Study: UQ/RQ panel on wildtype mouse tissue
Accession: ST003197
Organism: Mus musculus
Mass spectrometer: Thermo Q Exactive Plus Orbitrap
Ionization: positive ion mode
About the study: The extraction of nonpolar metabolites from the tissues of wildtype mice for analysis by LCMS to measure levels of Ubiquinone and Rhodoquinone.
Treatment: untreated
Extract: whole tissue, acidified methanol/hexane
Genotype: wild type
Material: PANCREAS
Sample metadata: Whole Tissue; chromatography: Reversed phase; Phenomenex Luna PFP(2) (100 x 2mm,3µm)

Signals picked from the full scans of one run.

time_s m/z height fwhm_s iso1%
220 764.514 2.1e4 6 -
222 842.662 2.0e4 48 -
224 835.633 2.3e4 11 -
226 865.576 2.2e4 29 -
226 820.597 1.9e4 6 -
227 682.566 1.7e4 9 -
227 912.561 1.7e4 7 -
228 701.569 3.2e4 14 -
229 800.624 1.8e4 5 -
229 900.552 1.5e4 13 -
230 890.583 2.5e4 42 -
231 874.533 2.4e4 12 -
231 843.666 1.7e4 17 -
231 822.588 1.5e4 6 -
231 874.541 2.5e4 13 -
232 775.532 2.4e4 16 -
232 901.555 1.5e4 12 -
233 731.593 4.0e4 31 -
233 864.555 1.9e4 36 -
233 907.586 1.8e4 12 -
233 886.549 3.6e4 59 -
233 861.535 2.5e4 52 -
233 721.566 1.9e4 14 -
234 819.591 3.9e4 22 -
234 882.598 1.7e4 16 -
234 821.582 1.5e4 9 -
234 775.553 2.5e4 4 -
234 907.611 2.4e4 6 -
235 828.546 4.9e4 14 57
235 802.525 4.9e4 9 51
235 839.552 2.8e4 7 -
235 875.535 1.9e4 21 -
235 761.692 1.5e4 4 -
236 601.519 4.5e4 118 -
236 623.503 3.6e4 14 -
236 712.490 2.9e4 9 45
236 883.530 1.8e4 19 -
236 655.566 2.1e4 87 -
236 928.580 1.9e4 5 -
236 823.597 1.8e4 10 -
237 801.666 3.3e4 15 -
237 758.853 2.9e4 13 -
237 866.653 2.5e4 5 -
237 903.586 3.6e4 26 -
237 705.561 3.2e4 13 -
237 737.578 1.9e4 13 -
237 721.554 1.8e4 4 -
238 748.602 4.2e4 8 -
238 786.899 3.7e4 12 -
238 786.839 3.4e4 9 -
238 758.796 3.0e4 10 -
238 860.523 3.0e4 5 -
238 847.614 2.1e4 17 -
238 760.867 2.0e4 9 -
238 825.602 1.8e4 4 -
239 802.659 2.3e4 13 -
239 844.653 2.1e4 10 -
239 692.526 4.9e4 29 -
239 824.616 3.5e4 5 -
239 648.476 1.8e4 5 -
239 858.515 1.7e4 6 -
240 800.639 5.0e4 12 -
240 846.614 3.7e4 23 -
240 820.595 3.5e4 13 -
240 701.553 3.2e4 10 -
240 652.537 3.2e4 25 -
240 866.679 3.1e4 9 -
240 830.665 2.6e4 7 -
240 758.279 2.5e4 15 -
240 689.502 2.3e4 3 -
240 624.505 2.0e4 15 -
240 744.276 1.5e4 8 -
240 824.609 4.1e4 10 52
240 680.479 3.5e4 9 -
240 815.549 2.5e4 4 -
240 654.551 1.9e4 13 -
241 676.525 3.8e4 20 -
241 954.788 3.3e4 12 49
241 900.742 2.7e4 6 -
241 611.539 2.7e4 17 -
241 823.605 2.2e4 7 -
241 856.679 2.0e4 11 -
242 700.530 4.6e4 5 -
242 818.625 4.2e4 4 -
242 902.756 3.7e4 12 59
242 848.622 1.7e4 5 -
242 689.510 3.1e4 4 -
242 884.535 2.9e4 14 -
242 675.501 2.6e4 17 -
242 862.630 1.8e4 12 -
243 723.506 3.7e4 9 -
243 687.535 1.8e4 4 -
244 693.535 3.8e4 11 -
244 841.556 3.7e4 5 -
244 749.516 3.4e4 20 -
244 635.978 1.9e4 3 -
244 938.456 1.7e4 8 -
244 710.500 1.6e4 7 -
245 660.495 2.8e4 14 -
245 864.518 1.7e4 4 -
245 600.468 4.6e4 4 -
245 630.462 1.7e4 6 -
246 654.555 2.4e4 12 -
246 638.657 1.8e4 10 48
247 658.509 4.6e4 25 -
247 696.498 3.3e4 7 65
247 906.553 4.4e4 9 57
247 878.499 3.9e4 10 -
247 621.438 3.8e4 28 -
247 694.520 2.0e4 10 -
247 861.501 1.7e4 4 -
248 614.485 4.7e4 21 -
248 665.464 3.9e4 15 -
248 717.561 2.9e4 5 -
248 670.520 2.7e4 20 -
248 775.573 2.6e4 15 -
248 643.528 2.4e4 7 -
248 698.522 2.3e4 3 -
248 818.619 2.2e4 9 -
248 699.512 1.7e4 6 -
248 671.505 1.6e4 7 -
249 638.537 1.6e4 4 -
249 774.582 4.0e4 10 -
249 723.043 3.1e4 12 -
249 687.546 2.7e4 8 -
249 674.505 2.2e4 12 -
249 868.668 1.9e4 6 -
249 798.535 1.7e4 2 -
250 611.628 2.9e4 14 -
250 710.609 2.4e4 7 -
250 602.464 1.9e4 5 -
250 920.703 1.7e4 7 -
250 879.508 1.7e4 4 -
250 626.488 2.6e4 5 -
250 647.471 1.5e4 4 -
251 612.507 5.1e4 12 -
252 700.552 5.1e4 11 50
252 774.432 3.4e4 4 -
252 616.465 3.1e4 31 -
252 810.107 2.2e4 13 -
252 608.476 2.1e4 10 63
252 905.532 1.7e4 6 -
252 708.027 1.5e4 10 -
252 606.471 4.7e4 7 58
252 935.563 4.7e4 5 -
252 665.012 3.6e4 6 -
252 694.026 3.3e4 14 -
252 645.502 3.0e4 15 -
252 781.091 2.9e4 10 -
252 840.666 2.8e4 14 -
252 832.633 2.8e4 10 -
252 635.992 2.7e4 9 -
252 610.513 2.7e4 10 -
252 852.126 2.5e4 3 -
252 876.652 1.9e4 10 -
252 803.598 1.9e4 12 -
252 631.472 1.7e4 14 -
252 930.680 1.6e4 6 89
252 671.517 1.6e4 5 -
252 766.070 1.5e4 11 -
252 879.618 1.5e4 4 -
253 648.984 5.0e4 11 60
253 656.524 4.6e4 6 -
253 613.510 2.0e4 23 -
253 618.475 1.8e4 5 -
253 936.591 1.7e4 3 -
253 636.520 1.6e4 4 -
253 693.541 4.6e4 6 -
253 705.495 2.2e4 7 -
253 834.595 1.9e4 14 -
253 767.516 1.9e4 9 -
253 924.650 1.7e4 10 -
253 817.603 1.7e4 6 -
253 693.019 1.6e4 13 -
253 951.664 1.6e4 17 -
254 822.606 5.2e4 10 65
254 607.390 4.3e4 3 -
254 751.576 4.1e4 5 69
254 617.465 2.7e4 6 -
254 659.513 2.5e4 14 -
254 867.672 2.2e4 12 -
254 830.626 2.1e4 7 -
254 697.505 2.0e4 10 -
254 633.994 2.0e4 5 -
254 860.663 1.9e4 4 -
254 844.627 1.7e4 15 -
254 839.132 1.6e4 10 -
254 604.970 1.5e4 14 -
255 674.515 5.2e4 3 -
255 794.087 4.0e4 12 26
255 861.475 3.8e4 8 -
255 675.514 3.8e4 2 -
255 640.544 3.5e4 14 -
255 909.695 3.5e4 11 78
255 657.517 3.1e4 15 -
255 729.560 2.9e4 15 -
255 835.575 2.5e4 7 -
255 615.485 2.4e4 24 -
255 926.674 2.0e4 6 -
255 630.501 1.8e4 14 -
